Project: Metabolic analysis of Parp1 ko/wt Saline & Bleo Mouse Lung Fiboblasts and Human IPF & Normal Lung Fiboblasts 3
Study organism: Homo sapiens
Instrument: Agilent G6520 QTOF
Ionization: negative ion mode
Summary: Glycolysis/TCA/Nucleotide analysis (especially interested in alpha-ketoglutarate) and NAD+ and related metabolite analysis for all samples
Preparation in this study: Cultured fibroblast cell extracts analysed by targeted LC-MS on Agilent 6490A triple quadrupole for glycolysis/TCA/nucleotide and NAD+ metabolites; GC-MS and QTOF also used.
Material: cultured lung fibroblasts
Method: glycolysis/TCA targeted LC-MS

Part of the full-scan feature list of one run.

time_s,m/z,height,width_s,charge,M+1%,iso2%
421,217.018,2.8e3,8,-,-,-
421,691.974,1.8e3,138,-,-,-
428,1040.037,5.2e4,16,1,24,-
432,249.033,3.9e3,71,-,-,-
434,135.031,9.6e3,70,-,-,-
440,217.013,2.2e3,5,-,-,-
445,157.122,9.3e3,91,-,-,-
445,217.009,2.4e3,21,-,-,-
445,241.216,1.9e3,202,-,-,-
451,130.052,4.4e3,135,-,-,-
459,959.977,2.8e3,121,-,-,-
464,261.057,3.6e3,159,1,24,-
464,755.982,1.7e3,187,-,-,-
471,217.008,2.2e3,4,-,-,-
471,856.979,1.8e3,30,-,-,-
471,728.995,1.6e3,161,-,-,-
473,172.958,2.3e3,110,-,-,-
473,193.053,2.1e3,176,-,-,-
479,285.100,2.7e3,208,-,-,-
481,143.107,4.2e3,38,1,15,-
482,165.978,6.3e3,15,-,-,-
482,217.008,2.2e3,13,-,-,-
484,129.055,3.0e4,22,-,-,-
484,1050.057,1.6e3,32,-,-,-
486,343.087,1.6e4,30,-,-,-
486,207.069,8.2e3,426,-,-,-
486,245.127,2.3e3,11,1,22,-
486,498.287,2.3e3,19,-,-,-
487,175.042,1.1e4,430,1,16,-
487,137.024,1.7e3,18,-,-,-
488,599.318,1.7e4,24,1,31,9
489,323.106,1.6e4,17,1,23,8
489,345.085,6.8e3,28,-,-,-
489,344.090,3.1e3,28,-,-,-
489,359.084,1.9e3,13,-,-,-
489,616.233,1.6e3,12,-,-,-
490,329.190,2.0e4,18,1,20,8
491,229.134,3.8e3,27,-,-,-
492,307.111,5.7e4,25,1,20,7
492,615.229,4.4e3,16,-,-,-
493,597.302,2.7e3,15,1,43,-
494,619.287,5.5e3,18,1,32,14
495,61.988,3.7e3,14,-,-,-
497,370.106,1.2e4,12,1,23,9
499,172.957,2.4e3,66,-,-,-
500,187.132,3.3e3,13,-,-,-
500,333.091,1.8e3,15,-,-,-
501,129.087,3.9e3,9,-,-,-
505,834.527,1.4e4,17,1,52,-
505,836.541,1.2e4,18,1,48,-
505,838.558,1.0e4,17,1,48,20
506,115.040,3.8e3,16,-,-,-
506,315.173,2.0e3,11,1,20,-
506,157.086,1.9e3,34,-,-,-
507,164.068,2.2e3,7,-,-,-
508,241.215,1.7e3,11,-,-,-
510,810.527,3.2e4,18,1,50,-
511,812.541,1.5e4,20,1,42,-
511,808.511,5.0e3,18,1,47,-
513,121.031,1.7e3,39,-,-,-
514,227.200,1.7e3,121,-,-,-
514,806.496,1.7e3,18,1,64,-
517,115.075,3.6e3,22,-,-,-
517,256.235,2.5e3,131,-,-,-
518,145.086,1.9e3,34,-,-,-
520,131.071,3.6e3,17,-,-,-
520,171.102,3.2e3,34,1,20,-
521,301.160,1.8e3,17,1,26,-
522,786.527,2.5e4,23,1,46,-
522,782.496,2.3e3,20,1,54,-
522,279.080,2.0e3,16,1,17,-
522,772.514,1.6e3,25,-,-,-
523,788.542,4.0e4,28,1,47,12
523,784.511,3.7e3,20,1,41,-
523,775.531,2.6e3,26,1,38,-
528,774.527,5.8e3,33,-,-,-
528,371.058,2.8e3,19,-,-,-
529,760.511,2.8e4,24,1,45,17
529,242.175,2.4e4,17,1,15,2
531,758.496,4.9e3,22,1,48,-
532,278.152,1.6e3,14,-,-,-
533,746.497,2.5e3,24,1,56,-
535,143.106,1.7e3,69,-,-,-
536,732.479,5.8e3,19,1,46,27
536,305.036,1.6e3,20,-,-,-
538,236.091,2.6e3,17,-,-,-
539,605.997,2.1e3,307,-,-,-
539,691.974,1.9e3,59,-,-,-
541,192.066,3.3e4,17,1,13,2
541,448.305,4.5e3,18,1,32,-
542,303.049,3.4e3,33,-,-,-
543,202.108,2.5e3,28,-,-,-
544,305.040,1.6e3,7,-,-,-
546,238.025,1.9e3,38,-,-,-
548,180.066,1.1e5,35,1,11,-
548,267.073,2.0e4,39,1,15,-
548,163.040,2.7e3,34,-,-,-
554,228.159,1.7e3,20,-,-,-
555,176.039,9.6e3,22,1,13,-
557,249.031,3.0e3,37,-,-,-
557,261.058,2.9e3,36,-,-,-
559,158.081,1.9e3,25,-,-,-
561,181.966,1.7e3,17,-,-,-
565,121.029,3.8e3,22,1,15,-
567,285.099,1.9e3,17,-,-,-
570,220.063,1.8e3,21,-,-,-
571,271.003,4.4e3,25,-,-,-
573,190.053,3.5e3,23,-,-,-
574,124.006,1.0e5,30,1,4,5
574,171.137,1.6e3,83,-,-,-
575,249.024,4.9e3,26,1,8,-
576,286.977,2.2e3,25,-,-,-
579,178.049,3.6e3,20,1,12,-
580,292.057,2.1e3,32,-,-,-
580,181.965,1.8e3,20,-,-,-
587,285.101,1.7e3,48,-,-,-
588,166.017,4.2e3,22,-,-,-
589,215.030,1.7e3,5,-,-,-
596,118.050,4.7e4,41,-,-,-
596,74.025,6.8e3,40,-,-,-
597,286.101,2.8e3,34,-,-,-
598,249.030,2.3e3,14,-,-,-
600,180.032,2.6e3,5,-,-,-
601,131.082,1.7e3,32,-,-,-
602,215.026,1.9e3,32,-,-,-
606,147.065,4.5e3,58,-,-,-
610,313.112,7.9e3,33,-,-,-
612,127.050,4.7e4,49,-,-,-
612,329.086,3.5e3,34,-,-,-
613,109.040,4.9e3,53,-,-,-
614,218.993,2.8e3,57,1,12,-
615,128.036,1.7e4,57,-,-,-
615,227.066,2.1e3,36,-,-,-
617,145.061,5.9e5,52,1,6,-
622,205.017,2.9e3,52,-,-,-
627,203.020,8.6e3,54,-,-,-
631,249.032,2.3e3,9,-,-,-
645,215.033,2.0e3,17,-,-,-
647,248.042,1.8e3,26,-,-,-
648,218.103,4.1e3,18,-,-,-
648,328.151,2.1e3,14,1,27,-
649,249.036,5.5e3,33,1,13,-
649,325.017,1.7e3,25,-,-,-
651,857.974,2.1e3,49,-,-,-
652,261.055,3.8e3,32,1,16,-
654,247.040,1.2e4,30,-,-,-
655,154.061,6.3e4,30,1,10,2
655,202.052,3.1e4,11,-,-,-
655,201.056,7.4e3,10,-,-,-
656,216.068,6.7e3,13,-,-,-
656,186.110,1.6e3,8,-,-,-
657,298.989,2.0e4,9,1,19,10
657,115.021,4.2e3,15,-,-,-
657,309.082,2.9e3,12,-,-,-
658,221.011,4.3e4,14,1,12,7
658,293.033,4.2e3,7,-,-,-
658,236.059,3.7e3,15,-,-,-
659,131.045,6.8e3,23,-,-,-
659,299.989,3.6e3,9,-,-,-
659,114.022,1.9e3,14,-,-,-
660,148.990,5.0e3,14,1,11,-
661,214.048,5.0e3,32,-,-,-
662,1012.031,1.8e3,14,-,-,-
663,910.028,1.6e3,13,-,-,-
664,187.041,6.3e4,12,1,7,-
664,1010.025,3.2e4,16,-,-,-
664,186.045,1.4e4,12,-,-,-
664,171.026,1.9e3,14,-,-,-
665,270.974,1.9e3,22,-,-,-
666,524.297,6.0e3,16,1,33,-
666,171.029,1.9e3,10,-,-,-
666,256.238,1.7e3,14,-,-,-
667,1011.027,8.1e3,16,-,-,-
667,89.024,2.0e3,15,-,-,-
668,137.035,2.1e3,20,-,-,-
668,204.086,2.0e3,13,-,-,-
671,181.048,1.9e3,17,-,-,-
672,190.071,4.6e3,13,1,9,-
672,160.061,1.7e3,14,-,-,-
676,522.282,1.9e3,17,1,34,-
679,220.108,2.1e3,21,-,-,-
679,256.236,1.9e3,21,-,-,-
680,322.076,2.8e3,15,-,-,-
681,146.078,6.3e3,19,-,-,-
681,189.039,3.7e3,14,-,-,-
682,254.079,7.7e3,19,1,17,39
683,218.102,1.1e5,21,1,10,-
683,88.040,1.7e3,19,-,-,-
686,437.211,3.5e3,15,1,28,-
690,185.993,3.4e3,18,-,-,-
690,347.144,2.3e3,14,1,31,-
691,128.034,1.8e5,19,1,6,1
692,256.236,2.1e3,109,-,-,-
692,279.058,1.8e3,12,-,-,-
696,340.106,1.8e3,21,1,27,-
699,172.957,1.6e3,31,-,-,-
701,217.003,4.1e3,508,-,-,-
704,249.031,2.3e3,10,-,-,-
706,116.034,1.7e3,15,-,-,-
707,146.046,1.3e4,16,1,9,-
712,192.033,7.1e3,19,-,-,-
713,217.082,8.0e3,16,-,-,-
714,249.034,2.3e3,31,-,-,-
718,187.072,3.3e3,18,-,-,-
718,211.000,1.7e3,18,-,-,-
721,208.029,2.2e3,9,-,-,-
727,208.027,1.8e3,6,-,-,-
729,135.029,9.3e3,23,1,8,-
743,165.039,1.6e3,39,-,-,-
745,154.943,1.8e3,104,-,-,-
758,173.103,5.7e3,57,-,-,-
759,131.082,1.7e3,49,-,-,-
761,328.983,2.0e3,68,-,-,-
762,246.980,3.1e3,79,-,-,-
763,245.042,1.9e3,23,-,-,-
765,118.969,3.2e3,78,-,-,-
765,92.927,2.3e3,151,-,-,-
765,304.938,1.8e3,77,-,-,-
765,255.106,1.7e3,38,-,-,-
769,94.924,1.6e3,116,-,-,-
770,222.935,1.8e3,95,-,-,-
771,345.013,2.5e3,60,-,-,-
772,362.978,1.8e3,41,-,-,-
773,305.021,5.9e3,68,-,-,-
773,223.019,5.2e3,79,-,-,-
773,387.024,3.1e3,42,-,-,-
773,320.970,1.6e3,57,-,-,-
774,116.971,8.2e3,80,-,-,-
775,280.975,1.8e3,49,-,-,-
776,141.016,8.7e4,97,-,-,-
778,59.014,2.0e4,99,-,-,-
778,195.051,2.4e3,38,-,-,-
784,142.020,4.9e3,87,-,-,-
792,181.008,2.4e3,96,-,-,-
801,157.122,1.7e3,265,-,-,-
802,908.051,1.9e3,190,-,-,-
803,176.983,4.9e3,142,-,-,-
804,273.126,5.4e3,25,2,31,-
810,151.026,3.7e3,26,-,-,-
817,152.938,2.5e3,156,-,-,-
820,154.941,1.8e3,7,-,-,-
827,959.988,1.8e3,6,-,-,-
832,256.236,2.0e3,84,-,-,-
836,154.944,1.9e3,63,-,-,-
852,223.021,1.9e3,7,-,-,-
853,145.097,8.3e3,50,-,-,-
857,227.100,1.6e3,21,-,-,-
873,232.923,2.4e3,41,-,-,-
875,167.020,2.1e3,20,-,-,-
880,249.031,1.6e3,26,-,-,-
881,247.040,3.4e3,52,-,-,-
881,249.036,1.7e3,9,-,-,-
884,154.011,4.3e3,15,-,-,-
884,211.970,2.3e3,15,-,-,-
885,189.988,3.4e3,15,-,-,-
885,287.049,2.5e3,12,-,-,-
886,345.026,2.2e3,14,-,-,-
888,132.029,3.5e4,18,1,6,1
889,323.045,3.1e3,14,1,13,-
890,301.064,7.8e3,14,1,9,-
891,227.983,2.1e3,31,-,-,-
894,225.985,5.8e3,36,1,9,-
895,359.043,8.6e3,22,1,13,-
895,228.047,3.2e3,23,-,-,-
895,528.076,2.5e3,18,1,29,-
897,129.036,3.0e3,23,-,-,-
897,338.065,2.5e3,19,-,-,-
899,168.027,2.6e4,27,1,8,-
900,146.045,4.0e5,21,1,6,1
900,315.079,4.8e4,17,1,13,4
900,128.034,4.3e4,21,-,-,-
900,204.004,1.6e4,30,1,10,36
900,662.099,6.8e3,19,1,29,7
900,353.035,2.6e3,21,-,-,-
901,337.061,1.6e4,19,-,-,-
901,540.052,1.4e4,20,-,-,-
901,102.055,4.4e3,18,-,-,-
902,331.053,3.8e3,17,-,-,-
902,720.058,3.3e3,20,1,30,-
902,831.134,2.7e3,16,1,46,14
902,853.116,2.5e3,17,-,-,-
904,541.055,2.8e3,20,1,31,-
904,250.029,1.6e3,31,-,-,-
916,160.060,2.2e3,13,-,-,-
920,221.059,3.8e3,18,-,-,-
932,218.034,2.4e3,23,-,-,-
933,168.041,9.9e3,21,-,-,-
934,242.079,3.7e3,22,-,-,-
946,247.040,6.1e3,81,-,-,-
952,605.996,1.6e3,165,-,-,-
953,249.034,2.8e3,67,-,-,-
966,288.119,4.5e3,12,1,25,-
966,445.052,2.9e3,15,1,13,-
967,274.103,5.6e3,12,-,-,-
967,78.959,3.3e3,16,-,-,-
968,197.969,3.2e3,16,-,-,-
969,140.011,2.3e4,15,-,-,-
972,304.114,2.9e3,14,1,22,-
977,208.933,4.6e3,71,-,-,-
980,249.036,2.9e3,30,-,-,-
981,210.931,2.5e3,64,-,-,-
983,232.923,4.2e3,76,-,-,-
983,288.907,1.6e3,64,-,-,-
988,286.910,3.0e3,67,-,-,-
999,386.015,2.7e3,23,1,28,-
1001,328.057,2.6e4,21,-,-,-
1001,651.114,3.1e3,16,1,36,-
1001,288.065,2.3e3,22,-,-,-
1001,254.077,2.0e3,18,-,-,-
1001,256.235,1.9e3,260,-,-,-
1002,143.045,3.3e3,21,-,-,-
1002,657.122,3.1e3,16,-,-,-
1002,330.057,2.1e3,24,-,-,-
1003,306.076,3.6e5,18,1,12,6
1003,272.088,1.4e4,19,-,-,-
1003,635.140,1.1e4,15,1,30,16
1003,673.097,1.8e3,17,1,42,-
1004,344.031,8.0e3,24,1,12,16
1004,228.098,1.9e3,18,-,-,-
1004,401.988,1.9e3,12,-,-,-
1005,329.060,3.9e3,23,-,-,-
1006,273.091,2.1e3,16,-,-,-
1008,401.990,1.9e3,25,-,-,-
1014,295.042,3.8e3,13,1,18,12
1014,667.190,2.1e3,17,-,-,-
1016,641.209,2.1e3,17,1,36,-
1018,286.911,2.0e3,25,-,-,-
1020,207.070,2.9e3,15,-,-,-
1020,154.946,2.8e3,27,-,-,-
1024,210.931,1.9e3,31,-,-,-
1025,217.081,2.3e3,14,-,-,-
1027,328.113,5.5e4,14,1,16,3
1027,526.163,2.0e4,17,1,33,11
1027,203.066,2.8e3,16,-,-,-
1028,154.943,2.7e3,18,-,-,-
1029,189.052,3.7e3,10,-,-,-
1032,274.111,1.7e3,9,-,-,-
1033,210.028,1.4e4,14,-,-,-
1033,174.040,6.2e3,12,-,-,-
1033,188.055,5.0e3,13,-,-,-
1033,421.062,3.8e3,12,1,14,-
1033,309.107,3.7e3,15,1,20,-
1033,218.066,2.9e3,12,-,-,-
1033,261.071,2.7e3,8,-,-,-
1033,233.078,1.7e3,8,-,-,-
1034,232.010,4.0e3,13,-,-,-
1034,192.018,2.5e3,13,-,-,-
1034,333.089,2.4e3,21,-,-,-
1035,229.134,7.5e3,14,1,18,-
1035,78.959,4.3e3,15,-,-,-
1036,307.110,3.7e4,15,1,20,-
1037,289.101,7.3e3,15,1,23,-
1037,161.044,1.8e3,16,-,-,-
1039,328.057,1.7e3,14,-,-,-
1039,290.040,1.6e3,16,-,-,-
1040,147.029,3.1e3,14,-,-,-
1040,187.096,2.4e3,13,-,-,-
1042,613.137,2.5e3,16,1,27,-
1043,133.013,5.1e4,14,1,6,2
1043,115.002,1.2e4,16,-,-,-
1043,71.013,2.4e3,14,-,-,-
1044,117.018,4.0e3,13,-,-,-
1047,300.047,3.6e3,20,-,-,-
1048,198.998,2.0e3,14,-,-,-
1048,132.029,1.8e3,16,-,-,-
1049,171.005,8.2e3,13,-,-,-
1049,286.970,1.9e3,16,-,-,-
1050,112.040,4.5e3,14,-,-,-
1051,289.030,3.5e3,16,-,-,-
1052,229.011,2.5e4,14,1,8,-
1052,138.977,3.1e3,9,-,-,-
1053,236.986,3.0e3,8,-,-,-
1053,459.029,2.2e3,8,-,-,-
1053,384.979,1.6e3,6,-,-,-
1054,96.968,7.6e3,21,-,-,-
1054,306.990,1.6e3,14,-,-,-
1055,265.041,2.1e4,16,-,-,-
1055,259.021,1.9e4,20,1,9,-
1055,307.100,2.4e3,11,-,-,-
1056,353.047,6.3e4,16,1,22,8
1056,691.975,2.4e3,10,-,-,-
1056,706.992,2.2e3,37,-,-,-
1057,805.984,1.1e5,5,1,17,3
1057,996.009,7.0e4,5,1,21,-
1057,326.978,5.5e3,10,-,-,-
1057,727.991,4.7e3,5,1,17,-
1057,896.014,3.4e3,4,1,21,-
1057,1042.042,2.0e3,19,-,-,-
1057,827.986,1.9e3,8,-,-,-
1058,363.009,4.0e3,9,-,-,-
1059,356.989,3.3e3,12,-,-,-
1059,300.043,2.3e3,10,-,-,-
1061,302.532,4.6e3,16,-,-,-
1061,563.066,2.3e3,18,1,31,-
1061,252.913,2.2e3,12,-,-,-
1062,606.072,9.7e4,15,1,20,5
1062,644.028,4.5e3,19,1,29,15
1063,628.054,6.3e3,18,1,21,9
1063,174.941,2.6e3,11,-,-,-
1065,322.044,2.2e3,15,-,-,-
